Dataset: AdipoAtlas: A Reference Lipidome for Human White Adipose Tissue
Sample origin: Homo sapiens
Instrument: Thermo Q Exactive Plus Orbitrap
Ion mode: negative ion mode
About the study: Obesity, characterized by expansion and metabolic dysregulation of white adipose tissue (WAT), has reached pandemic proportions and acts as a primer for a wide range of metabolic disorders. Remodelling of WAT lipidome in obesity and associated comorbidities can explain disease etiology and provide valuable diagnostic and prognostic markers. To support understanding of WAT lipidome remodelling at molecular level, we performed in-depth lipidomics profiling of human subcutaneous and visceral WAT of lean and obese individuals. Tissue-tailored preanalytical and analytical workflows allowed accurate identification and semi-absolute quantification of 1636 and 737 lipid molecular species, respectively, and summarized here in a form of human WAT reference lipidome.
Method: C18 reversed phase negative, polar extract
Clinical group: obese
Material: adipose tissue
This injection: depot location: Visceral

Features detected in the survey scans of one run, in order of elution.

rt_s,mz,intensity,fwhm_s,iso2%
71,245.139,7.7e4,13,-
72,122.033,1.2e5,12,-
72,514.893,8.8e4,8,-
72,165.056,4.2e4,12,-
72,299.150,3.8e4,17,-
72,131.071,8.7e5,11,-
72,405.192,5.4e5,9,-
72,198.041,1.6e5,12,-
72,243.124,1.1e5,17,-
72,325.059,1.0e5,7,-
72,188.111,1.0e5,9,-
72,407.207,9.9e4,15,-
72,446.906,9.8e4,8,-
72,199.059,9.3e4,10,-
72,257.140,8.0e4,18,-
72,181.087,8.0e4,12,-
72,362.941,6.8e4,8,-
72,193.051,6.6e4,10,-
72,382.068,5.6e4,11,-
72,193.087,4.7e4,12,-
72,177.056,4.1e4,12,-
72,255.114,4.0e4,10,-
72,209.082,3.9e4,13,-
72,392.896,3.8e4,15,-
72,243.085,3.8e4,11,-
73,163.033,8.5e5,9,5
73,175.097,3.2e5,11,-
73,226.971,1.6e5,10,-
73,219.060,9.3e4,10,-
73,188.101,9.2e4,11,-
73,252.073,7.1e4,9,-
73,168.030,7.1e4,13,-
73,228.969,7.1e4,10,-
73,241.108,6.6e4,12,-
73,142.051,5.7e4,11,-
73,273.134,4.7e4,13,-
73,395.894,4.3e4,9,-
73,262.958,4.0e4,8,-
73,263.933,3.9e4,11,-
73,177.049,7.9e4,8,-
73,324.924,4.6e4,10,-
73,272.959,4.1e4,11,-
74,201.113,3.3e5,14,-
74,157.087,3.0e5,14,-
74,189.113,2.5e5,11,-
74,165.068,1.7e5,14,-
74,231.124,8.7e4,13,-
74,239.129,6.8e4,13,-
74,369.228,4.4e4,8,-
74,214.145,4.2e4,10,-
74,237.113,4.1e4,10,-
75,241.145,9.7e4,12,-
75,228.160,6.7e4,9,-
75,183.103,3.0e5,12,-
76,160.106,5.2e4,20,-
77,225.113,9.3e4,14,-
77,188.949,5.7e4,18,-
77,306.938,3.9e4,7,-
77,138.020,8.3e5,10,-
77,209.039,4.2e5,10,-
77,190.051,1.2e5,10,-
77,227.129,1.1e5,15,-
77,215.129,1.1e5,18,-
77,211.098,1.0e5,18,-
77,209.085,8.1e4,7,-
77,342.174,6.2e4,7,-
77,269.139,4.0e4,34,-
78,213.074,1.5e5,8,-
78,203.129,9.2e4,16,-
78,369.174,8.2e4,10,-
78,228.010,5.6e4,5,-
78,360.828,5.5e4,8,-
78,358.831,5.1e4,7,-
78,255.124,5.0e4,19,-
78,197.118,4.9e4,18,-
78,182.021,4.8e4,13,-
78,194.987,4.5e4,11,-
78,241.108,4.1e4,7,-
78,223.098,4.0e4,17,-
78,195.103,3.8e4,14,-
78,150.002,2.0e5,9,-
78,209.095,8.8e4,16,-
78,378.151,4.0e4,10,-
78,266.176,3.9e4,11,-
79,185.118,1.6e5,15,-
79,160.976,4.4e4,5,-
80,156.066,1.5e5,9,-
80,387.099,5.3e4,7,-
80,174.122,4.4e4,11,-
80,223.055,5.4e5,10,-
80,265.875,2.5e5,11,25
80,363.774,6.1e4,9,-
80,342.101,5.8e4,8,-
80,353.219,5.2e4,10,-
80,305.118,3.9e4,19,-
81,159.103,4.8e5,23,-
81,141.092,8.5e4,15,-
81,320.953,5.8e4,9,-
81,322.951,4.0e4,7,-
81,173.118,4.5e5,12,-
81,310.164,1.5e5,10,-
81,303.964,5.4e4,9,-
81,377.070,3.9e4,5,-
82,310.992,1.4e5,10,-
82,229.916,7.0e4,9,-
82,224.058,6.6e4,8,-
82,147.939,4.2e4,56,-
82,336.859,1.1e5,49,-
83,166.982,1.2e5,10,-
83,181.974,7.1e4,7,-
83,311.909,4.3e4,10,-
83,361.776,3.9e4,9,-
83,146.939,1.2e6,32,-
83,204.062,4.0e4,8,-
84,171.103,4.5e5,22,-
84,162.026,2.4e5,7,-
84,225.150,4.2e4,19,-
84,300.963,6.2e5,9,73
84,263.877,4.8e5,11,-
84,102.949,4.5e5,131,-
84,169.087,2.9e5,22,-
84,152.035,2.7e5,10,-
84,267.002,2.1e5,8,39
84,353.161,1.9e5,10,-
84,167.975,1.4e5,11,-
84,304.959,9.6e4,9,-
84,125.097,6.7e4,22,-
84,375.843,4.6e4,48,-
84,301.880,3.9e4,10,-
85,237.070,5.8e5,11,-
85,431.973,9.6e4,8,45
85,187.942,8.4e4,232,-
85,312.991,7.3e4,8,-
85,159.887,5.2e4,17,-
85,204.064,4.4e4,7,-
86,145.931,4.8e4,46,-
86,160.976,4.5e4,7,-
86,223.902,4.5e4,43,-
86,199.134,2.1e5,8,-
86,329.233,7.8e4,11,-
87,217.144,7.3e4,13,-
87,112.999,6.3e4,416,-
87,135.902,5.3e4,39,-
87,172.106,4.6e4,21,-
88,238.074,6.8e4,10,-
88,334.969,7.5e4,9,-
89,336.967,4.8e4,10,-
89,115.076,4.3e4,10,-
89,205.936,4.0e4,37,-
89,123.902,1.5e5,45,-
89,187.134,1.2e5,24,-
89,280.192,1.0e5,17,-
89,153.912,3.9e4,42,-
90,249.153,5.1e4,11,-
91,298.202,5.9e4,17,-
92,222.085,1.7e5,13,-
93,207.976,7.9e4,111,-
94,173.926,4.1e5,81,-
94,448.153,4.6e4,18,-
94,144.923,1.6e5,88,-
94,219.845,5.2e4,45,-
95,297.107,2.0e5,12,-
95,289.069,1.0e5,13,-
95,166.051,9.2e4,13,-
95,174.926,4.8e4,53,-
95,160.976,4.3e4,9,-
95,130.087,4.6e4,12,-
96,134.988,9.3e4,110,-
96,125.899,5.3e4,44,-
96,213.150,3.9e4,26,-
97,235.926,7.0e5,115,-
97,290.197,1.4e5,16,-
97,114.934,8.4e4,73,-
97,239.903,6.4e4,46,-
97,118.927,4.8e4,58,-
97,227.894,2.1e5,48,-
97,211.134,8.8e4,14,-
97,176.962,5.8e4,197,-
97,122.894,5.4e4,43,-
97,161.850,4.9e4,39,-
98,197.902,2.9e5,44,-
98,150.983,2.8e5,175,-
98,256.955,1.7e5,250,-
98,129.936,1.4e5,76,-
98,272.187,9.4e4,16,-
98,163.941,6.7e4,50,-
98,160.976,4.6e4,7,-
98,199.076,4.5e4,14,-
98,119.907,4.4e4,59,-
98,129.867,4.2e4,40,-
98,179.936,4.1e4,49,-
98,215.868,7.1e5,47,68
98,207.931,5.4e5,101,-
98,117.929,1.9e5,85,-
98,152.978,6.8e4,52,-
99,225.897,6.2e5,47,-
99,127.870,2.3e5,45,-
99,229.874,8.9e4,46,-
99,103.920,8.2e4,47,-
100,207.103,1.0e5,12,-
